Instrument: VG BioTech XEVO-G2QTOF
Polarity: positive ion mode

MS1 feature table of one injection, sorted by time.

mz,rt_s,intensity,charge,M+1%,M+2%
723.469,701,2.3e2,-,-,-
458.338,701,1.7e2,-,-,-
187.124,701,1.6e2,-,-,-
391.290,701,1.6e2,-,-,-
233.080,701,3.1e2,-,-,-
275.124,701,2.0e2,-,-,-
429.230,701,1.9e2,-,-,-
565.153,701,1.7e2,-,-,-
284.330,701,1.7e2,-,-,-
236.149,701,1.4e2,-,-,-
617.395,701,1.4e2,-,-,-
419.317,702,4.6e2,-,-,-
351.190,702,4.3e2,-,-,-
367.186,702,4.0e2,-,-,-
158.114,702,3.3e2,-,-,-
721.470,702,3.2e2,-,-,-
898.607,702,2.9e2,-,-,-
200.131,702,2.1e2,-,-,-
102.074,702,2.0e2,-,-,-
941.586,702,1.8e2,-,-,-
345.041,702,1.4e2,-,-,-
240.160,703,4.3e2,-,-,-
367.191,703,3.5e2,-,-,-
415.194,703,2.1e2,-,-,-
102.089,703,1.5e2,-,-,-
198.145,704,2.3e2,-,-,-
525.232,704,2.2e2,-,-,-
241.160,704,1.4e2,-,-,-
323.127,704,1.3e2,-,-,-
723.482,704,1.2e2,-,-,-
235.179,705,2.9e2,-,-,-
457.322,705,2.9e2,-,-,-
353.205,705,2.8e2,-,-,-
381.167,705,2.6e2,-,-,-
198.149,705,2.4e2,-,-,-
612.504,705,1.6e2,-,-,-
399.188,705,1.4e2,-,-,-
226.171,706,2.7e2,-,-,-
637.414,706,4.3e2,1,51,-
236.142,706,2.8e2,-,-,-
279.092,706,2.0e2,-,-,-
765.500,706,1.8e2,-,-,-
385.194,706,1.5e2,-,-,-
317.128,706,1.4e2,-,-,-
191.956,707,1.5e2,-,-,-
365.169,708,3.8e2,-,-,-
233.084,708,1.7e2,-,-,-
140.108,708,1.5e2,-,-,-
565.137,708,1.3e2,-,-,-
254.155,708,3.2e2,-,-,-
184.136,708,2.3e2,-,-,-
837.529,708,1.5e2,-,-,-
247.117,708,1.4e2,-,-,-
170.097,708,1.3e2,-,-,-
765.527,708,1.2e2,-,-,-
158.115,709,3.1e2,-,-,-
226.185,709,1.8e2,-,-,-
231.094,709,1.5e2,-,-,-
337.209,709,2.1e2,-,-,-
409.174,709,1.4e2,-,-,-
200.127,710,1.8e2,-,-,-
367.197,710,1.8e2,-,-,-
182.188,711,3.5e2,-,-,-
236.965,711,2.9e2,-,-,-
130.158,713,4.3e2,-,-,-
234.963,713,3.3e2,-,-,-
170.094,713,2.6e2,-,-,-
367.187,713,3.2e2,-,-,-
146.979,714,3.6e2,-,-,-
493.844,714,2.7e2,-,-,-
254.152,714,2.7e2,-,-,-
516.358,714,1.6e2,-,-,-
284.333,714,1.4e2,-,-,-
570.351,714,1.3e2,-,-,-
121.064,714,1.2e2,-,-,-
815.520,714,1.2e2,-,-,-
242.288,715,2.1e2,-,-,-
853.570,715,1.6e2,-,-,-
926.607,715,2.5e2,1,33,-
198.150,715,2.2e2,-,-,-
354.416,716,3.5e2,-,-,-
1013.667,716,3.1e2,-,-,-
505.315,716,3.0e2,-,-,-
365.166,716,3.0e2,-,-,-
548.834,716,3.0e2,2,60,-
189.960,716,1.9e2,-,-,-
537.872,716,1.8e2,-,-,-
136.020,716,1.7e2,-,-,-
527.318,716,3.3e2,2,32,-
184.988,716,1.7e2,-,-,-
251.184,716,1.6e2,-,-,-
537.861,716,1.3e2,-,-,-
927.618,717,2.6e2,-,-,-
969.620,717,2.0e2,-,-,-
494.346,717,1.6e2,-,-,-
200.128,717,1.3e2,-,-,-
516.348,717,1.3e2,-,-,-
926.642,717,4.5e2,-,-,-
548.328,717,4.0e2,-,-,-
548.841,717,3.3e2,-,-,-
570.343,717,2.9e2,-,-,-
794.535,717,1.8e2,-,-,-
139.915,717,1.6e2,-,-,-
633.425,717,1.3e2,-,-,-
379.156,717,1.2e2,-,-,-
349.176,718,3.8e2,-,-,-
838.566,718,3.4e2,-,-,-
365.172,718,2.3e2,-,-,-
750.529,719,4.2e2,-,-,-
970.636,719,3.2e2,-,-,-
684.573,719,3.2e2,-,-,-
482.290,719,2.8e2,2,40,-
143.125,719,2.2e2,-,-,-
728.607,719,2.1e2,-,-,-
1057.709,719,1.4e2,-,-,-
926.627,720,3.9e2,-,-,-
662.471,720,3.8e2,-,-,-
795.546,720,2.8e2,-,-,-
772.611,720,2.7e2,-,-,-
236.141,720,2.0e2,-,-,-
565.153,720,1.5e2,-,-,-
883.619,720,1.3e2,-,-,-
549.346,720,1.3e2,-,-,-
816.632,721,1.8e2,-,-,-
86.078,721,1.6e2,-,-,-
640.529,721,1.4e2,-,-,-
229.141,721,1.3e2,-,-,-
684.559,722,2.2e2,-,-,-
254.155,722,2.2e2,-,-,-
233.081,722,1.9e2,-,-,-
794.560,722,3.4e2,-,-,-
640.537,722,3.3e2,-,-,-
365.166,722,3.2e2,-,-,-
233.075,722,3.0e2,-,-,-
273.109,722,1.6e2,-,-,-
273.166,722,1.4e2,-,-,-
573.412,723,4.6e2,1,52,24
112.089,723,2.5e2,-,-,-
347.182,723,2.1e2,-,-,-
102.073,723,1.8e2,-,-,-
570.353,723,1.8e2,-,-,-
552.473,723,1.6e2,-,-,-
182.989,723,1.3e2,-,-,-
795.533,723,1.2e2,-,-,-
442.342,723,1.2e2,-,-,-
663.469,723,1.2e2,-,-,-
882.624,723,1.2e2,-,-,-
354.411,724,4.6e2,-,-,-
124.086,724,4.3e2,-,-,-
552.483,724,2.3e2,-,-,-
170.097,724,2.3e2,-,-,-
391.283,724,1.5e2,-,-,-
140.103,724,1.3e2,-,-,-
1013.661,724,2.0e2,1,63,-
207.162,724,1.9e2,-,-,-
508.457,725,1.6e2,-,-,-
191.964,725,1.4e2,-,-,-
182.184,725,1.2e2,-,-,-
529.381,725,3.9e2,-,-,-
351.194,725,3.7e2,-,-,-
349.182,725,2.7e2,-,-,-
231.100,725,2.6e2,-,-,-
441.345,725,2.3e2,-,-,-
236.145,725,2.1e2,-,-,-
277.985,725,1.6e2,-,-,-
187.125,725,1.4e2,-,-,-
103.955,725,1.3e2,-,-,-
441.329,726,3.2e2,-,-,-
365.172,726,3.0e2,-,-,-
200.130,726,2.1e2,-,-,-
235.181,726,1.9e2,-,-,-
429.232,726,1.2e2,-,-,-
326.376,726,1.2e2,-,-,-
171.149,727,4.8e2,-,-,-
354.404,727,4.2e2,-,-,-
367.187,727,3.6e2,-,-,-
548.338,727,1.9e2,-,-,-
189.960,727,1.9e2,-,-,-
853.568,727,1.3e2,-,-,-
273.173,729,1.5e2,-,-,-
122.923,729,2.0e2,-,-,-
427.381,730,3.5e2,-,-,-
466.342,730,2.6e2,-,-,-
925.616,730,2.3e2,-,-,-
429.000,730,2.2e2,-,-,-
142.099,730,2.0e2,-,-,-
355.413,730,1.2e2,-,-,-
233.073,731,1.9e2,-,-,-
187.127,731,1.8e2,-,-,-
121.062,731,1.6e2,-,-,-
102.090,731,1.6e2,-,-,-
749.531,731,1.2e2,-,-,-
226.185,731,3.0e2,-,-,-
202.180,731,2.8e2,-,-,-
254.151,731,2.3e2,-,-,-
284.336,731,1.6e2,-,-,-
158.119,732,3.1e2,-,-,-
242.282,732,2.2e2,-,-,-
184.984,732,2.1e2,-,-,-
338.336,732,1.7e2,-,-,-
